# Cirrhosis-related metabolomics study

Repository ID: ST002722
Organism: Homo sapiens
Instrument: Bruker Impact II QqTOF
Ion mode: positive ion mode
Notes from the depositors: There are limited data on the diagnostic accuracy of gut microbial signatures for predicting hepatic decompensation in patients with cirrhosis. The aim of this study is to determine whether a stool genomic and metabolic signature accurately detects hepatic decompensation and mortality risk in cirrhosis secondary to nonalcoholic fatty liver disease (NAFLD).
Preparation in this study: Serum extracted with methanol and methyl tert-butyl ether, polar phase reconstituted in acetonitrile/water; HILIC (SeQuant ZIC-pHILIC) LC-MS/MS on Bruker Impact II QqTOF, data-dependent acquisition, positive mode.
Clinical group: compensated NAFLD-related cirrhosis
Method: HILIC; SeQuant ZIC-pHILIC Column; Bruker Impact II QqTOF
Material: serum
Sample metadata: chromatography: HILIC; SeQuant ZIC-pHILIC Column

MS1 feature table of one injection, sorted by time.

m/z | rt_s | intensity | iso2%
155.106 | 2065 | 5.5e2 | -
239.150 | 2065 | 7.5e2 | -
113.071 | 2065 | 5.4e2 | -
561.314 | 2067 | 7.2e2 | -
109.102 | 2067 | 5.4e2 | -
128.082 | 2070 | 1.0e3 | -
241.216 | 2070 | 6.4e2 | -
388.258 | 2070 | 5.5e2 | -
340.038 | 2070 | 7.1e2 | -
419.322 | 2070 | 6.1e2 | -
664.463 | 2072 | 7.4e2 | -
89.072 | 2072 | 5.2e2 | -
153.064 | 2073 | 6.4e2 | -
251.188 | 2073 | 5.5e2 | -
185.116 | 2073 | 4.5e2 | -
500.972 | 2073 | 4.2e2 | -
339.346 | 2075 | 8.7e2 | -
723.942 | 2075 | 4.9e2 | -
163.075 | 2077 | 4.7e2 | -
255.233 | 2078 | 8.3e2 | -
211.169 | 2080 | 5.7e2 | -
297.244 | 2082 | 7.1e2 | -
331.230 | 2082 | 6.9e2 | -
325.313 | 2082 | 4.1e2 | -
269.249 | 2082 | 9.0e2 | -
476.311 | 2082 | 3.7e2 | -
113.071 | 2083 | 5.7e2 | -
311.299 | 2083 | 5.5e2 | -
143.082 | 2085 | 5.2e2 | -
239.152 | 2085 | 5.2e2 | -
227.201 | 2086 | 4.3e2 | -
241.217 | 2090 | 5.4e2 | -
681.491 | 2091 | 1.9e3 | -
89.072 | 2091 | 6.5e2 | -
129.102 | 2091 | 5.3e2 | -
213.150 | 2091 | 4.2e2 | -
347.202 | 2093 | 7.2e2 | -
101.061 | 2093 | 5.1e2 | -
382.089 | 2093 | 4.4e2 | -
682.488 | 2095 | 5.9e2 | -
269.213 | 2095 | 4.9e2 | -
432.285 | 2095 | 3.5e2 | -
199.132 | 2097 | 5.3e2 | -
171.137 | 2097 | 4.2e2 | -
110.061 | 2098 | 5.3e2 | -
